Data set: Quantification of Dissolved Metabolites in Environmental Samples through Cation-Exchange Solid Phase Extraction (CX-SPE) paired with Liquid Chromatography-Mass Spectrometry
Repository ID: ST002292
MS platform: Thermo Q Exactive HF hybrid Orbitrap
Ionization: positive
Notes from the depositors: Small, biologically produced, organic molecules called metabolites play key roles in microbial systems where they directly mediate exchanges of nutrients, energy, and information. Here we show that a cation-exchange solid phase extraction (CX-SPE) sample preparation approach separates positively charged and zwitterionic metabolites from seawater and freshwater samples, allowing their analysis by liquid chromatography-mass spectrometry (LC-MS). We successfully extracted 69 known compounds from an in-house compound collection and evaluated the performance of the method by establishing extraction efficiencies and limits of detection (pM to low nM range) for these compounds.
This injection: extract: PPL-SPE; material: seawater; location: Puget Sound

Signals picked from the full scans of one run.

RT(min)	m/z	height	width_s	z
6.97	169.083	2.4e4	13	-
6.97	198.112	2.4e4	61	-
6.97	154.050	2.3e4	56	-
6.97	657.255	2.2e4	35	-
6.97	521.216	2.2e4	15	-
6.97	82.945	2.1e4	21	-
6.97	196.097	2.0e4	22	-
6.97	312.144	1.9e4	21	-
6.99	126.077	4.1e4	6	-
6.99	329.280	4.1e4	103	-
6.99	368.171	3.2e4	11	-
6.99	61.061	3.1e4	30	-
6.99	261.121	2.7e4	62	-
6.99	216.066	2.5e4	28	-
6.99	370.186	2.3e4	12	-
6.99	132.066	2.2e4	10	-
7.00	157.083	6.0e4	12	-
7.00	369.101	2.5e4	22	-
7.00	250.107	2.4e4	20	-
7.00	120.081	2.3e4	15	-
7.00	208.097	2.3e4	65	-
7.00	144.081	1.9e4	9	-
7.02	151.073	3.4e4	15	-
7.02	185.129	2.1e4	39	-
7.02	178.986	2.1e4	10	-
7.03	62.061	2.1e5	124	-
7.03	139.073	9.3e4	14	-
7.03	148.112	2.5e4	33	-
7.03	145.985	2.2e4	15	-
7.05	106.065	2.1e4	11	-
7.06	222.149	5.3e4	22	-
7.08	288.144	2.3e4	30	-
7.08	126.055	1.9e4	22	-
7.11	94.046	2.3e4	6	-
7.11	140.071	2.1e4	26	-
7.11	140.959	1.9e4	8	-
7.11	61.068	1.9e4	7	-
7.13	294.133	2.1e4	8	-
7.13	428.191	2.1e4	9	-
7.13	149.060	2.0e4	18	-
7.13	261.160	1.8e4	14	-
7.14	152.071	4.4e4	42	-
7.14	155.087	2.5e4	54	-
7.14	188.128	2.1e4	31	-
7.16	391.190	3.0e4	76	-
7.16	236.164	2.7e4	30	-
7.16	179.064	2.0e4	9	-
7.17	126.078	6.2e4	26	-
7.17	159.030	1.8e4	8	-
7.17	170.027	1.8e4	20	-
7.19	100.112	1.5e5	139	-
7.19	136.022	5.2e4	92	-
7.19	382.201	3.1e4	74	-
7.19	340.123	2.7e4	26	-
7.19	224.128	2.1e4	14	-
7.19	140.986	2.1e4	12	-
7.20	87.094	1.5e5	19	-
7.20	247.166	2.3e4	9	-
7.24	113.083	2.0e5	7	-
7.24	138.066	2.0e5	4	-
7.24	139.087	2.0e5	4	-
7.24	143.082	1.8e5	4	-
7.24	176.093	1.7e5	4	-
7.24	141.113	1.6e5	5	-
7.24	232.119	1.5e5	4	-
7.24	412.390	1.4e5	5	-
7.24	144.077	1.4e5	4	-
7.24	141.074	1.4e5	4	-
7.24	180.113	1.3e5	6	-
7.24	134.071	1.2e5	5	-
7.24	189.114	1.2e5	4	-
7.24	155.082	1.1e5	6	-
7.24	105.045	1.0e5	6	-
7.24	160.108	1.0e5	6	-
7.24	162.103	9.9e4	4	-
7.24	153.102	9.7e4	6	-
7.24	196.108	9.3e4	5	-
7.24	195.088	9.2e4	4	-
7.24	273.146	8.8e4	16	-
7.24	141.066	8.7e4	4	-
7.24	239.149	7.3e4	4	-
7.24	169.097	7.2e4	6	-
7.24	121.076	6.3e4	7	-
7.24	84.045	6.2e4	6	-
7.24	244.118	5.3e4	5	-
7.24	76.076	4.5e4	23	-
7.24	279.158	4.4e4	6	-
7.24	82.066	3.5e4	7	-
7.25	82.945	2.3e4	11	-
7.27	372.186	3.5e4	16	-
7.28	146.118	2.5e4	21	-
7.28	196.097	2.0e4	4	-
7.30	236.081	3.9e4	99	-
7.30	211.295	2.5e4	14	-
7.30	467.146	2.1e4	10	-
7.30	381.110	2.1e4	7	-
7.30	124.039	2.0e4	7	-
7.30	371.229	1.9e4	8	-
7.31	245.095	2.2e4	32	-
7.31	252.123	2.1e4	16	-
7.31	161.096	2.1e4	11	-
7.33	550.709	3.0e4	50	-
7.34	354.337	2.0e5	8	-
7.34	141.074	1.5e5	7	-
7.34	96.056	1.1e5	6	-
7.34	123.055	1.1e5	7	-
7.34	105.045	1.1e5	4	-
7.34	336.326	8.6e4	4	-
7.34	215.103	8.2e4	6	-
7.34	302.305	5.4e4	7	-
7.36	474.144	4.7e4	4	-
7.36	252.138	3.1e4	83	-
7.36	245.079	2.6e4	7	-
7.36	119.090	2.4e4	21	-
7.36	148.097	2.0e4	8	-
7.36	453.190	1.9e4	7	-
7.38	282.134	3.6e4	15	-
7.38	304.175	2.3e4	13	-
7.38	298.176	2.3e4	18	-
7.39	71.061	2.1e5	4	-
7.39	176.093	2.0e5	4	-
7.39	189.113	2.0e5	6	-
7.39	144.077	2.0e5	4	-
7.39	232.119	1.7e5	6	-
7.39	195.088	1.7e5	4	-
7.39	143.118	1.7e5	6	-
7.39	180.113	1.7e5	7	-
7.39	134.071	1.6e5	6	-
7.39	141.066	1.4e5	6	-
7.39	69.045	1.4e5	6	-
7.39	162.103	1.3e5	6	-
7.39	187.119	1.2e5	6	-
7.39	141.113	1.2e5	4	-
7.39	218.103	1.2e5	9	-
7.39	191.129	1.2e5	8	-
7.39	153.102	1.2e5	9	-
7.39	187.098	1.1e5	9	-
7.39	160.108	1.1e5	7	-
7.39	196.108	1.1e5	7	-
7.39	246.135	1.1e5	7	-
7.39	155.082	1.0e5	6	-
7.39	135.067	9.3e4	10	-
7.39	137.071	9.2e4	9	-
7.39	150.066	9.2e4	6	-
7.39	243.135	9.1e4	6	-
7.39	241.119	8.3e4	9	-
7.39	68.050	7.9e4	5	-
7.39	120.056	7.1e4	6	-
7.39	72.045	7.1e4	59	-
7.39	194.129	7.0e4	7	-
7.39	245.151	6.9e4	6	-
7.39	100.040	6.5e4	8	-
7.39	173.092	5.5e4	9	-
7.39	166.072	5.2e4	6	-
7.41	328.160	6.0e4	22	-
7.42	399.347	2.3e4	13	-
7.45	179.035	4.9e4	38	-
7.45	286.249	4.4e4	104	-
7.45	275.103	4.3e4	27	-
7.45	340.123	4.0e4	8	-
7.45	521.217	4.0e4	9	-
7.45	105.070	3.6e4	47	-
7.45	222.113	3.1e4	131	-
7.45	385.197	3.1e4	63	-
7.45	155.087	2.9e4	6	-
7.45	250.107	2.8e4	6	-
7.45	312.144	2.8e4	17	-
7.47	212.033	8.7e4	169	-
7.47	227.176	5.4e4	6	-
7.47	166.975	5.2e4	119	-
7.47	256.059	4.4e4	85	-
7.47	467.147	2.8e4	22	-
7.47	224.092	2.4e4	141	-
7.47	149.060	2.1e4	12	-
7.47	233.915	1.9e4	13	-
7.48	104.968	3.0e4	6	-
7.48	135.044	2.6e4	5	-
7.50	464.993	3.1e4	88	-
7.50	61.068	2.7e4	11	-
7.50	294.133	2.3e4	13	-
7.50	89.108	2.2e4	27	-
7.50	138.055	2.0e4	9	-
7.51	105.045	1.2e5	17	-
7.51	247.079	6.6e4	17	-
7.53	143.081	2.0e5	5	-
7.53	89.071	1.9e5	4	-
7.53	157.097	1.9e5	4	-
7.53	144.077	1.9e5	4	-
7.53	187.108	1.9e5	4	-
7.53	198.124	1.9e5	4	-
7.53	169.097	1.6e5	4	-
7.53	262.142	1.5e5	7	-
7.53	267.135	1.3e5	8	-
7.53	226.108	1.2e5	8	-
7.53	93.045	1.2e5	7	-
7.53	299.161	1.0e5	6	-
7.53	279.157	1.0e5	6	-
7.53	96.081	9.6e4	4	-
7.53	317.172	8.8e4	4	-
7.53	130.061	8.5e4	4	-
7.53	297.145	8.1e4	5	-
7.55	181.191	4.2e4	11	-
7.55	613.245	3.9e4	89	-
7.55	372.961	2.8e4	22	-
7.55	158.118	2.7e4	191	-
7.56	62.982	1.5e5	199	-
7.56	90.916	3.9e4	12	-
7.56	142.123	3.1e4	74	-
7.56	136.076	2.4e4	19	-
7.56	124.040	1.9e4	15	-
7.58	115.948	1.1e5	16	-
7.58	656.253	1.1e5	38	-
7.58	136.994	5.9e4	17	-
7.58	80.948	5.5e4	78	-
7.58	407.050	3.9e4	35	-
7.58	217.089	3.3e4	9	-
7.58	106.948	3.1e4	9	-
7.58	251.223	2.4e4	9	-
7.58	237.087	2.4e4	20	-
7.58	102.055	2.3e4	6	-
7.59	119.992	1.9e5	16	-
7.59	159.076	1.7e5	408	-
7.59	128.954	1.4e5	191	-
7.59	150.965	5.7e4	15	-
7.59	104.969	5.5e4	11	-
7.59	236.081	5.0e4	23	-
7.59	145.985	3.1e4	20	-
7.59	168.065	2.5e4	43	-
7.59	113.060	2.5e4	25	-
7.59	353.207	2.5e4	23	-
7.59	411.260	2.2e4	58	-
7.61	114.092	1.5e5	35	-
7.61	227.175	5.5e4	11	-
7.61	550.709	4.3e4	13	-
7.61	202.993	3.9e4	17	-
7.61	410.182	3.9e4	34	-
7.61	391.190	3.6e4	18	-
7.61	312.041	2.5e4	33	-
7.61	475.143	2.3e4	19	-
7.61	406.056	2.2e4	11	-
7.61	145.995	2.0e4	9	-
7.61	237.076	2.0e4	21	-
7.61	164.136	1.9e4	9	-
7.62	165.988	1.4e5	16	-
7.62	339.621	1.1e5	45	-
7.62	100.937	1.1e5	17	-
7.62	489.045	1.0e5	16	-
7.62	461.139	6.1e4	21	-
7.62	445.666	4.9e4	29	-
7.62	505.120	3.9e4	66	-
7.62	275.277	2.9e4	50	-
7.62	208.170	2.7e4	11	-
7.62	211.295	2.6e4	22	-
7.62	313.142	2.4e4	10	-
7.62	412.993	2.3e4	14	-
7.62	431.385	2.1e4	6	-
7.62	336.147	2.0e4	22	-
7.62	368.600	1.9e4	13	-
7.62	536.165	1.8e4	8	-
7.64	180.380	5.6e4	9	-
7.64	304.175	3.5e4	9	-
7.64	268.154	2.9e4	51	-
7.64	506.205	2.5e4	12	-
7.64	335.158	2.4e4	14	-
7.64	370.186	2.2e4	19	-
7.64	62.471	2.1e4	12	-
7.64	717.128	2.1e4	16	-
7.64	352.047	1.9e4	12	-
7.64	579.688	1.8e4	12	-
7.65	578.274	7.1e4	38	1
7.65	181.646	5.3e4	14	-
7.65	615.261	5.0e4	70	-
7.65	294.032	4.1e4	47	-
7.65	216.066	3.8e4	29	-
7.65	135.011	3.4e4	15	-
7.65	181.193	3.3e4	12	-
7.65	382.200	2.9e4	23	-
7.65	235.108	2.9e4	20	-
7.65	313.996	2.8e4	70	-
7.65	106.948	2.8e4	9	-
7.65	386.180	2.7e4	8	-
7.65	198.185	2.6e4	44	-
7.65	315.301	2.6e4	20	-
7.65	212.899	2.5e4	18	-
7.65	394.189	2.4e4	9	-
7.65	512.503	2.1e4	32	-
7.65	523.232	2.0e4	9	-
7.67	292.036	9.6e4	192	-
7.67	421.200	8.7e4	132	-
7.67	396.395	6.1e4	101	-
7.67	136.022	4.9e4	19	-
7.67	227.139	4.4e4	18	-
7.67	158.081	3.4e4	49	-
7.67	209.154	2.9e4	52	-
7.67	164.107	2.5e4	12	-
7.67	312.144	2.4e4	45	-
7.67	109.102	2.2e4	5	-
7.69	474.144	3.6e4	23	-
7.69	131.163	2.6e4	15	-
7.69	657.255	2.5e4	21	-
7.69	180.159	2.3e4	17	-
7.69	279.134	1.8e4	8	-
7.70	405.200	1.2e5	190	-
7.70	503.124	7.2e4	73	1
7.70	340.123	2.9e4	15	-
7.70	187.144	2.1e4	10	-
7.70	98.061	2.0e4	6	-
7.72	126.077	4.5e4	12	-
7.73	124.100	4.4e4	16	-
7.73	98.097	2.4e4	21	-
7.73	158.118	2.0e4	14	-
7.77	227.184	2.1e4	10	-
7.77	90.055	2.0e4	7	-
7.78	105.045	1.1e5	11	-
7.78	155.087	3.5e4	21	-
7.78	193.002	2.7e4	18	-
7.78	148.097	2.6e4	41	-
7.78	226.211	2.4e4	16	-
7.78	521.217	2.4e4	15	-
7.78	212.257	2.1e4	7	-
7.78	330.155	1.9e4	6	-
7.78	135.044	1.8e4	19	-
7.80	126.055	2.8e4	42	-
7.80	399.347	2.2e4	8	-
7.80	245.150	2.1e4	12	-
7.81	394.189	2.0e4	9	-
7.83	114.055	2.3e4	20	-
7.83	254.139	2.0e4	11	-
7.83	251.223	2.0e4	12	-
7.83	212.324	1.8e4	9	-
7.85	291.070	2.9e4	15	-
7.85	421.048	1.8e4	10	-
7.85	211.108	1.8e4	8	-
7.86	121.040	2.2e4	12	-
7.86	253.118	1.8e4	6	-
7.88	97.992	2.1e4	20	-
7.89	250.107	2.7e4	33	-
7.89	159.030	1.9e4	18	-
7.94	113.108	2.0e5	4	-
7.94	163.098	1.9e5	4	-
7.94	103.087	1.8e5	4	-
7.94	127.087	1.8e5	4	-
7.94	149.082	1.7e5	4	-
7.94	179.093	1.6e5	8	-
7.94	168.113	1.5e5	4	-
7.94	89.071	1.5e5	4	-
7.94	138.103	1.4e5	4	-
7.94	117.066	1.4e5	4	-
7.94	175.098	1.3e5	7	-
7.94	99.092	1.3e5	4	-
7.94	142.098	1.2e5	5	-
7.94	108.056	1.1e5	4	-
7.94	131.082	1.1e5	4	-
7.94	139.098	1.1e5	4	-
7.94	164.093	1.1e5	4	-
7.94	100.051	1.1e5	4	-
7.94	145.097	1.1e5	4	-
7.94	150.103	1.0e5	4	-
7.94	167.093	1.0e5	4	-
7.94	114.067	9.2e4	4	-
7.94	547.073	8.0e4	13	-
7.94	100.087	7.8e4	4	-
7.94	207.124	7.8e4	5	-
7.94	189.114	7.7e4	6	-
7.94	182.092	7.0e4	5	-
7.94	548.073	6.8e4	5	-
7.94	152.118	6.4e4	5	-
7.94	524.216	5.9e4	42	-
7.94	233.113	4.7e4	8	-
7.94	180.113	4.3e4	8	-
7.94	133.064	4.3e4	19	-
7.94	143.118	4.3e4	7	-
7.94	135.067	3.6e4	9	-
7.94	240.123	3.3e4	17	-
7.94	241.119	3.1e4	7	-
7.94	153.066	3.0e4	19	-
7.94	279.159	2.9e4	53	-
7.94	285.181	2.8e4	27	-
7.94	109.102	2.7e4	38	-
7.94	406.056	2.7e4	22	-
7.94	198.112	2.7e4	14	-
7.94	398.125	2.6e4	36	-
7.94	267.134	2.5e4	21	-
7.94	231.123	2.5e4	8	-
7.94	132.056	2.3e4	22	-
7.94	236.128	2.3e4	11	-
7.96	105.045	1.1e5	4	-
7.96	126.077	4.4e4	12	-
7.96	120.056	3.7e4	10	-
7.96	86.097	2.4e4	19	-
7.97	112.062	5.4e4	22	-
7.97	136.022	5.0e4	20	-
7.97	61.068	2.1e4	35	-
7.97	374.181	1.9e4	8	-
7.99	137.046	1.6e5	16	-
7.99	141.034	4.1e4	15	-
7.99	269.088	2.8e4	16	-
7.99	179.064	1.9e4	19	-
7.99	278.139	1.9e4	11	-
7.99	70.041	1.9e4	5	-
